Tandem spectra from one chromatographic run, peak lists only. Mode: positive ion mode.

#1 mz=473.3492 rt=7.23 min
top (above 50% of base peak)	223.0490,303.1836
high (20-50%)	167.0234,217.1275,285.1719,322.2298,359.2125,377.2198
mid (5-20%)	112.0276,130.9995,149.0111,185.0279,211.2108,226.1298,267.1607,285.2454,304.1864,321.1935,322.7258,378.2249,473.3447
low (below 5%)	218.1283,271.1646,331.2372,339.2196

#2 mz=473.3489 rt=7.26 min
top (above 50% of base peak)	303.1855
high (20-50%)	149.0103,223.0502,285.1749,359.2141,473.3464
mid (5-20%)	112.0262,131.0026,164.9905,167.0219,177.0658,185.0330,205.0338,217.1262,219.1193,224.0513,226.1306,227.0427,267.1637,275.0009,286.1812,304.1918,321.1954,322.2311,322.7860,323.2329,377.2367,409.1564

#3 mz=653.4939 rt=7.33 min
top (above 50% of base peak)	325.2350,351.2490
mid (5-20%)	142.9922,182.0331,194.1204,279.1072,293.1968,303.1842,315.1697,316.1610,341.1978,352.2593,361.7232,365.1064,413.1989,466.0226,472.1280,622.0425
low (below 5%)	312.0886,326.2361,350.2407,502.1047,532.1585

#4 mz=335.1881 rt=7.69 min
top (above 50% of base peak)	317.1798,335.1877
high (20-50%)	189.0021,318.1818
mid (5-20%)	110.9727,136.0102,140.9810,142.9986,146.9921,148.9888,153.9940,157.0145,161.0081,167.0126,169.0181,178.9806,187.0451,190.9973,201.0144,201.1000,225.0365,245.1038,257.1160,297.1415,331.1456,333.1460
low (below 5%)	105.0676,176.9850

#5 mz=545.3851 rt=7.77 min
top (above 50% of base peak)	317.1803,335.1896
high (20-50%)	318.1854
mid (5-20%)	145.9031,184.0756,193.0351,200.9608,223.9788,250.9592,256.0431,265.0859,278.1418,291.2473,319.1962,320.2288,323.1839,329.9583,336.1973,339.2440,353.2255,355.2183,387.1071,411.1994,418.9529,487.1089,493.2144,503.1268,543.1636

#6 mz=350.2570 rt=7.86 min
top (above 50% of base peak)	331.2154
high (20-50%)	131.0008,149.0105,167.0235,223.0500,295.1933,313.2035,313.2720,332.2146
mid (5-20%)	72.9355,95.0884,103.0217,112.0275,119.0006,134.9924,165.0254,185.0304,203.0126,221.2320,239.2396,241.0644,261.1389,291.1649,296.1930,314.1985,314.2763,315.2114,334.2184

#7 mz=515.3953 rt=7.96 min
top (above 50% of base peak)	223.0502,231.1429,313.2044,331.2157,350.2552,405.2526
high (20-50%)	131.0021,149.0147,295.1948,349.2257,350.7603,387.2438
mid (5-20%)	112.0280,167.0234,205.0337,212.1354,224.0520,232.1462,239.2365,296.1958,313.2724,332.2202,351.7590,369.2299,388.2487,406.2545,423.2673,461.2783

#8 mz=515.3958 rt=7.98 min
top (above 50% of base peak)	223.0493,331.2157,350.2574,387.2401
high (20-50%)	112.0268,131.0025,167.0229,231.1459,295.1927,313.2079,332.2169,350.7530,405.2522
mid (5-20%)	97.0979,149.0110,193.0549,203.1272,224.0484,231.2666,232.1411,233.1594,239.2365,242.1379,296.1998,313.2737,314.2150,314.2758,349.2284

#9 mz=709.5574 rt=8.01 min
top (above 50% of base peak)	353.2661,379.2809
mid (5-20%)	354.2704,380.2859
low (below 5%)	363.2660

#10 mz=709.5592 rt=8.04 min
top (above 50% of base peak)	353.2658,379.2807
mid (5-20%)	354.2703,380.2865
low (below 5%)	231.1424,355.2726

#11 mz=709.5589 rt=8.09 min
top (above 50% of base peak)	379.2821
high (20-50%)	353.2655,380.2857
mid (5-20%)	354.2704

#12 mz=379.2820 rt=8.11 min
top (above 50% of base peak)	379.2841
mid (5-20%)	125.0500,136.9880,147.0186,149.0119,158.0198,164.9980,184.0745,187.0004,203.0294,205.0051,216.0190,233.1126,239.0565,244.0618,255.2309,264.0790,325.2140,333.1570,337.2110,338.2100,339.2269,357.2280
low (below 5%)	149.1087,164.1423,179.0507,192.9980,260.0657

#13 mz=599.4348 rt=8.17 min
top (above 50% of base peak)	337.2054
high (20-50%)	319.1950
mid (5-20%)	320.2000,338.2074,355.2147

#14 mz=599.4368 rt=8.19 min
top (above 50% of base peak)	337.2059
high (20-50%)	355.2168
mid (5-20%)	319.1936,320.1981,338.2069
low (below 5%)	321.2239,356.2156

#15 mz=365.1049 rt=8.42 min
top (above 50% of base peak)	365.1091
mid (5-20%)	132.9887,149.0153,164.9931,165.0197,174.9932,186.9875,191.0329,209.0122,255.0814,261.1128,331.2127

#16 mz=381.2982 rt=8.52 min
top (above 50% of base peak)	170.9950,174.9896,185.0119,189.0051
high (20-50%)	131.0000,143.0003,149.0116,157.0137,181.0517,199.0275,203.0217,213.0408
mid (5-20%)	132.9944,140.9880,153.0189,158.9935,161.0102,167.0378,173.0251,176.9895,177.0135,183.0313,187.0063,191.0018,191.0302,201.0186,205.0192,217.0401

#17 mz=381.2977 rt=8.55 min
top (above 50% of base peak)	131.0004,170.9959,174.9915,185.0116,189.0056,203.0216
high (20-50%)	143.0025,145.0184,149.0105,153.0187,157.0168,161.0098,167.0372,169.0315,172.9912,176.9855,181.0544,185.0472,187.0056,191.0038,195.0664,199.0251,205.0194,213.0426,217.0392,339.2181
mid (5-20%)	140.9866,201.0228

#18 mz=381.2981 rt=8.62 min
top (above 50% of base peak)	174.9899,185.0100,189.0047,203.0233
high (20-50%)	131.0012,140.9843,149.0106,153.0222,156.9791,157.0137,161.0099,167.0375,170.9983,176.9826,181.0541,187.0044,190.9997,195.0670,199.0286,205.0179,381.2956
mid (5-20%)	142.9992,151.0037,158.9939,173.0117,190.0049,209.0106,225.0415

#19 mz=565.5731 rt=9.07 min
top (above 50% of base peak)	282.2797,310.3120
mid (5-20%)	217.0803,249.0141,250.1820,281.2965,283.2849,289.1829,299.3044,300.3005,311.3140,327.3342,365.1097,424.3180,563.3429,565.5680
low (below 5%)	291.0424,310.3667,313.9788,519.8455,562.3621

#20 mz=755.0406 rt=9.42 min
top (above 50% of base peak)	184.0735
high (20-50%)	117.0894,175.1311,389.2510,621.4063,679.4575,737.4926
mid (5-20%)	87.0423,109.0995,116.0817,118.1001,151.1464,157.1208,184.1179,231.1594,234.1873,264.2747,313.2067,387.2305,392.2780,445.2762,447.2960,453.4007,485.2387,505.3344,545.3570,563.3674,679.5181

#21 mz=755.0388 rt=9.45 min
top (above 50% of base peak)	117.0940,184.0728
high (20-50%)	99.0963,115.0752,133.0946,175.1342,186.1217,234.1830,313.2016,331.2097,365.1132,367.3273,389.2514,447.2905,563.3796,621.4189,679.4650
mid (5-20%)	101.0994,148.9585,157.1241,158.9629,213.1848,371.2377,392.2907,393.3552,445.2810,623.4039,707.4659

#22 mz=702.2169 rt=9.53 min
top (above 50% of base peak)	355.0696
high (20-50%)	184.0745,223.0634,225.0403,285.0092,299.0632,341.0176,356.0713,359.0293,371.0981,429.0902
mid (5-20%)	167.0548,207.0288,227.0431,239.0955,266.9973,268.9821,281.0537,300.0620,301.0624,303.0229,357.0643,360.0296,365.1042,373.0822,416.0440,430.0882,431.0898

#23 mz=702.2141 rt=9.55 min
top (above 50% of base peak)	355.0724
high (20-50%)	184.0730,223.0642,224.0678,225.0457,285.0086,299.0638,356.0707,359.0255,371.1009,429.0933
mid (5-20%)	167.0562,207.0331,266.9985,268.9750,281.0533,297.0834,300.0634,301.0688,303.0226,341.0194,357.0645,359.0827,360.0331,372.1020,373.0763,430.0855,699.4501

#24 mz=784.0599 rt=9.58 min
top (above 50% of base peak)	184.0737
mid (5-20%)	233.1764,389.2551,621.4169
low (below 5%)	447.2957,506.3372,737.5066

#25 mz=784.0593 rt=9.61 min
top (above 50% of base peak)	184.0731
mid (5-20%)	175.1342,184.1038,389.2505,505.3359,601.5212

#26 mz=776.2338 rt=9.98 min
top (above 50% of base peak)	223.0640,299.0637,355.0685
high (20-50%)	285.0103,300.0652,341.0167,356.0691,357.0671,359.0292,371.1013,429.0963
mid (5-20%)	147.0608,167.0555,225.0447,226.0425,239.0939,241.0960,268.9773,281.0509,286.0125,297.0865,301.0594,303.0214,360.0339,361.0338,373.0853,415.0296,430.0889

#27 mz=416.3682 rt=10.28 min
top (above 50% of base peak)	151.0755
high (20-50%)	191.1058
mid (5-20%)	100.9617,109.0684,116.9865,123.0817,145.1094,150.0657,152.0797,177.0859,205.1181,256.8826

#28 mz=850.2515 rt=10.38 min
top (above 50% of base peak)	355.0717
high (20-50%)	299.0638,356.0703,359.0317,371.1000
mid (5-20%)	149.0434,167.0567,223.0634,267.0029,281.0479,286.0099,297.0804,301.0633,303.0192,324.9845,341.0202,357.0699,360.0258,361.0218,372.1068,372.1501,373.0882,375.0792,429.0854,430.0918,445.1223,447.1092,504.1118

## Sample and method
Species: Homo sapiens
Instrument: maXis
Sample: clinical group: healthy; extract: methanol-water (4:1); material: breast milk; method: positive ESI, C18 RP-UPLC, maXis Impact, 5 uL injection
